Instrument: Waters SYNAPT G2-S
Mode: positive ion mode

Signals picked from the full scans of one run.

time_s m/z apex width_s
974 212.1640 6.3e2 146
974 579.5311 6.0e2 45
974 270.9742 4.9e2 49
977 600.4660 7.1e2 69
977 354.2831 6.2e2 98
982 149.0454 5.7e2 121
982 843.6924 5.4e2 45
982 690.1927 5.3e2 69
982 696.6449 5.0e2 102
982 348.1543 3.6e2 28
986 327.9658 8.8e2 85
986 751.2176 8.3e2 97
986 489.0539 7.8e2 89
986 298.0459 7.7e2 114
986 208.0322 7.3e2 171
986 822.7339 6.3e2 28
986 195.1130 6.2e2 146
986 668.6163 6.2e2 94
986 797.7289 6.1e2 20
986 179.0357 4.2e2 44
986 351.0988 4.0e2 57
991 825.7705 8.3e2 110
991 194.1172 6.4e2 89
991 556.4430 5.1e2 24
991 267.9669 4.6e2 40
991 815.6565 4.2e2 32
991 765.6705 3.6e2 40
991 399.3561 3.5e2 32
994 224.1643 7.9e2 179
994 399.2461 6.5e2 33
994 797.7442 5.4e2 102
994 540.1562 5.1e2 74
994 614.4845 4.0e2 40
994 247.1815 3.8e2 53
994 137.0958 3.7e2 53
994 299.0441 3.7e2 57
999 268.2631 1.1e3 174
999 358.0663 8.3e2 85
999 238.1804 7.3e2 167
999 290.1748 6.4e2 89
999 401.9841 5.5e2 85
999 109.1021 4.6e2 114
999 192.9810 4.6e2 28
999 207.1491 4.4e2 114
999 281.1851 4.2e2 40
999 149.0958 4.1e2 65
999 191.0556 3.9e2 49
999 196.1692 3.3e2 24
999 652.4111 3.0e2 37
1002 519.1372 1.1e3 77
1002 835.7391 6.7e2 28
1002 252.1960 5.8e2 77
1002 248.0586 4.9e2 139
1002 388.2517 4.7e2 49
1002 373.0639 4.5e2 85
1002 111.0922 4.5e2 40
1002 707.1267 3.9e2 37
1002 520.3336 3.4e2 57
1002 459.2750 3.1e2 33
1006 251.0460 8.6e2 264
1006 265.0193 6.4e2 215
1006 261.1950 5.4e2 45
1006 325.2110 5.2e2 219
1006 359.0093 4.7e2 72
1006 331.2077 4.7e2 49
1006 307.2031 4.3e2 32
1006 250.1789 3.9e2 53
1006 179.1181 3.8e2 171
1006 565.5650 3.7e2 49
1011 195.1572 1.1e3 117
1011 522.5949 1.0e3 90
1011 523.5996 6.2e2 97
1011 665.4589 3.9e2 37
1011 788.6054 3.8e2 61
1011 765.2167 3.6e2 40
1014 151.0968 8.2e2 176
1014 845.6845 8.0e2 53
1014 227.2009 5.3e2 62
1014 764.5241 4.4e2 28
1014 124.1123 3.8e2 82
1014 658.5120 3.0e2 40
1019 751.2142 1.1e3 42
1019 163.0755 8.8e2 296
1019 280.0960 5.7e2 97
1019 347.3134 4.9e2 81
1019 401.2363 4.6e2 61
1019 372.0989 4.0e2 45
1019 607.3922 3.7e2 20
1019 833.7321 3.6e2 49
1019 140.1083 3.3e2 29
1023 750.5141 9.7e2 90
1023 327.0774 9.5e2 256
1023 237.1594 7.7e2 97
1023 690.1965 7.2e2 94
1023 343.2954 6.8e2 235
1023 783.7211 4.8e2 102
1023 760.5775 4.1e2 37
1023 807.7141 3.8e2 45
1023 540.4442 3.6e2 97
1023 168.1133 3.6e2 40
